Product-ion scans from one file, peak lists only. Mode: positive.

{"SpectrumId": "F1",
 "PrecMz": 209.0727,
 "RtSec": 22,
 "moz": [209.0729,175.0237,147.0288,129.0182,193.0346],
 "int": [100,9,6,5,4]}

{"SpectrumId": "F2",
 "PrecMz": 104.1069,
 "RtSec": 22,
 "moz": [104.1069],
 "int": [100]}

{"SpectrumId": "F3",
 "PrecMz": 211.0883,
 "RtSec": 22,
 "moz": [211.0884,166.0840],
 "int": [100,1]}

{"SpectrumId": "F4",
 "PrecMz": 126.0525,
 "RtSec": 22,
 "moz": [126.0526,109.0261],
 "int": [100,23]}

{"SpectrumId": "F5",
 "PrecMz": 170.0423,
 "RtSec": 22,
 "moz": [170.0425,152.0319],
 "int": [100,80]}

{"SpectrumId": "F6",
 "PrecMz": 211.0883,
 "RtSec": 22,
 "moz": [211.0881,166.0838],
 "int": [100,3]}

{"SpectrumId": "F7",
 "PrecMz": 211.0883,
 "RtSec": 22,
 "moz": [211.0878,166.0839],
 "int": [100,7]}

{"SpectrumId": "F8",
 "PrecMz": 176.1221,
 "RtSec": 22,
 "moz": [175.1189,176.1222,176.1160],
 "int": [100,6,1]}

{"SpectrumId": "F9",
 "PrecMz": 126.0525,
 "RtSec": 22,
 "moz": [126.0526,109.0260],
 "int": [100,24]}

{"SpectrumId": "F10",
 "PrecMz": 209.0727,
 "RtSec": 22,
 "moz": [209.0728,84.0809,130.0864],
 "int": [100,4,3]}

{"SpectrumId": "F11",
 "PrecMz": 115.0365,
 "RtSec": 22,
 "moz": [70.0652],
 "int": [100]}

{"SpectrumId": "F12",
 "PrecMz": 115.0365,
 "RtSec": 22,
 "moz": [70.0652,98.0214,97.0244,70.0418],
 "int": [100,10,9,7]}

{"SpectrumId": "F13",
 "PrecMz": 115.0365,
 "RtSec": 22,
 "moz": [70.0652],
 "int": [100]}

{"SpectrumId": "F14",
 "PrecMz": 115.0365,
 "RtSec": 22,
 "moz": [115.0370,70.0651],
 "int": [100,85]}

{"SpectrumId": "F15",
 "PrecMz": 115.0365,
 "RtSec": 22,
 "moz": [70.0652,115.0365],
 "int": [100,23]}

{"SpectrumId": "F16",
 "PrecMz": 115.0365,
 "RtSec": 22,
 "moz": [70.0652,115.0374],
 "int": [100,12]}

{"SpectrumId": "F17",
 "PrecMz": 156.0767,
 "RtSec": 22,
 "moz": [110.0713,156.0771],
 "int": [100,26]}

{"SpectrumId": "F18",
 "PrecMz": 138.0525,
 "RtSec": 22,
 "moz": [138.0527,68.9972,111.0078],
 "int": [100,15,9]}

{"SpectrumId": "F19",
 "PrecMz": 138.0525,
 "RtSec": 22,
 "moz": [138.0527,111.0077,68.9971],
 "int": [100,3,1]}

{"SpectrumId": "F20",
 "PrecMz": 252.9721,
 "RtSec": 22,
 "moz": [252.9720],
 "int": [100]}

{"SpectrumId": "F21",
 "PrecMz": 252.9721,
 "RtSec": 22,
 "moz": [252.9722,253.1198],
 "int": [100,11]}

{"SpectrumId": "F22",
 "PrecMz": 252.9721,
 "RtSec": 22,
 "moz": [252.9722,253.1177],
 "int": [100,45]}

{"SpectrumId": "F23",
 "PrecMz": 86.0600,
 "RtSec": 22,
 "moz": [86.0600],
 "int": [100]}

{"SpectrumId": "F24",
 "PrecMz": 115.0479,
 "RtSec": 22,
 "moz": [70.0652,115.0480,98.0213,97.0245],
 "int": [100,94,3,3]}

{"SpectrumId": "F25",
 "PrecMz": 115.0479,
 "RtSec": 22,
 "moz": [70.0652,115.0480],
 "int": [100,45]}

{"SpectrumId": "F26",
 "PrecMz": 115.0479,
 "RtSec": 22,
 "moz": [70.0652,115.0480],
 "int": [100,33]}

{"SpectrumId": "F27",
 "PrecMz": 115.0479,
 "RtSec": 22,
 "moz": [70.0652,115.0480],
 "int": [100,39]}

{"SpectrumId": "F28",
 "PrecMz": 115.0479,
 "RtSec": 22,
 "moz": [115.0479,70.0652],
 "int": [100,52]}

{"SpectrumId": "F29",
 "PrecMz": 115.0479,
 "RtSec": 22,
 "moz": [70.0652,115.0478],
 "int": [100,86]}

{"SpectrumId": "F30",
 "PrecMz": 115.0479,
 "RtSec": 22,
 "moz": [70.0652,115.0479],
 "int": [100,55]}
